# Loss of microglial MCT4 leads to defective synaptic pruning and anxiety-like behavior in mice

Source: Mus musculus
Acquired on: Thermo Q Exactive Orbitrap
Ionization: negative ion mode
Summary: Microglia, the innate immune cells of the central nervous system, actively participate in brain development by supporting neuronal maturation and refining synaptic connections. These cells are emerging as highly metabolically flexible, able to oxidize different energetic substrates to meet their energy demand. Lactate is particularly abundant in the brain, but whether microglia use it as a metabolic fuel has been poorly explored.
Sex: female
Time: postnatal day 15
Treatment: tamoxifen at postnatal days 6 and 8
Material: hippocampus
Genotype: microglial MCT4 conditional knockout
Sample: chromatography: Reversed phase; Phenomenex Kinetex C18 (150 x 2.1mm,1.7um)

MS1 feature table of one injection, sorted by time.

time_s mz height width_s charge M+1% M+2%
111 253.093 6.1e4 8 - - -
111 135.970 2.2e4 15 - - -
111 211.046 2.0e4 2 - - -
111 194.905 1.9e4 6 - - -
111 201.149 1.7e4 5 - - -
111 132.055 1.6e4 3 - - -
111 238.097 1.5e4 9 - - -
111 211.127 1.3e4 8 - - -
111 371.083 1.2e4 9 - - -
111 132.867 1.2e4 8 - - -
111 241.180 1.1e4 2 - - -
111 99.044 1.1e4 28 - - -
111 205.107 9.9e3 8 - - -
111 261.025 9.1e3 8 - - -
111 134.864 8.3e3 5 - - -
111 201.076 8.0e3 10 - - -
111 99.007 6.2e3 6 - - -
111 317.036 6.0e3 4 - - -
111 162.967 4.7e3 4 - - -
112 345.049 8.5e4 9 - - -
112 568.268 8.4e4 2 1 34 -
112 208.105 5.0e4 9 1 24 -
112 588.330 2.5e4 2 - - -
112 602.346 2.0e4 3 - - -
112 568.362 1.5e4 8 - - -
112 582.377 1.4e4 10 - - -
112 552.330 1.2e4 3 - - -
112 267.109 1.2e4 11 - - -
112 452.278 1.0e4 8 - - -
112 79.955 9.6e3 4 - - -
112 257.103 6.3e3 6 - - -
112 125.899 3.2e4 4 - - -
112 137.939 2.8e4 7 - - -
112 114.935 1.7e4 10 - - -
112 141.091 1.4e4 16 - - -
112 275.168 1.4e4 2 - - -
112 219.087 9.6e3 10 - - -
112 159.065 8.4e3 8 - - -
112 167.876 6.9e3 10 - - -
112 100.039 6.6e3 2 - - -
113 323.168 2.6e4 2 - - -
113 555.272 5.9e4 2 - - -
113 279.163 5.6e4 2 - - -
113 283.191 2.7e4 5 - - -
113 183.010 2.3e4 5 - - -
113 379.156 1.8e4 2 - - -
113 257.176 1.7e4 4 - - -
113 221.135 1.6e4 8 - - -
113 572.296 9.7e3 2 - - -
113 116.933 9.5e3 7 - - -
113 165.836 7.7e3 5 - - -
113 207.115 7.7e3 5 - - -
113 500.278 7.5e3 9 - - -
113 305.032 7.3e3 7 - - -
113 347.094 6.5e3 7 - - -
113 330.291 6.2e3 9 - - -
113 137.034 6.1e3 5 - - -
114 138.018 6.6e4 3 - - -
114 135.944 5.9e4 8 - - -
114 410.237 5.4e4 1 - - -
114 436.283 3.6e4 5 - - -
114 215.165 1.7e4 5 - - -
114 522.283 1.6e4 2 - - -
114 273.075 8.9e3 8 - - -
114 207.097 5.2e3 4 - - -
114 244.982 4.4e3 2 - - -
114 353.199 9.1e4 2 1 17 -
114 597.304 4.9e4 2 - - -
114 707.676 1.9e4 2 3 111 -
114 337.184 1.2e4 2 - - -
114 291.160 9.6e3 2 - - -
114 284.103 9.5e3 7 - - -
115 329.288 2.8e4 10 - - -
115 213.149 2.0e4 10 - - -
115 323.190 1.6e4 2 - - -
115 393.171 1.6e4 2 - - -
115 624.315 1.4e4 2 - - -
115 343.212 1.3e4 2 - - -
115 268.192 1.2e4 5 - - -
115 211.133 8.6e3 10 - - -
115 332.174 8.6e3 2 - - -
115 236.096 5.3e3 8 - - -
115 831.595 4.9e3 11 - - -
115 708.348 6.0e4 3 3 82 -
115 150.001 5.1e4 2 - - -
115 462.299 2.4e4 4 1 22 -
115 524.278 9.4e3 12 - - -
115 747.566 9.0e3 11 - - -
115 297.082 7.6e3 9 - - -
115 409.235 7.0e3 2 - - -
115 776.581 5.8e3 6 - - -
115 762.564 4.0e3 9 - - -
115 389.181 3.8e3 6 - - -
116 337.205 6.4e4 2 - - -
116 307.194 5.4e4 3 - - -
116 819.595 9.6e3 9 - - -
116 805.579 8.4e3 13 - - -
116 403.196 7.1e3 4 - - -
116 777.548 6.0e3 11 1 48 -
116 375.318 5.0e3 6 - - -
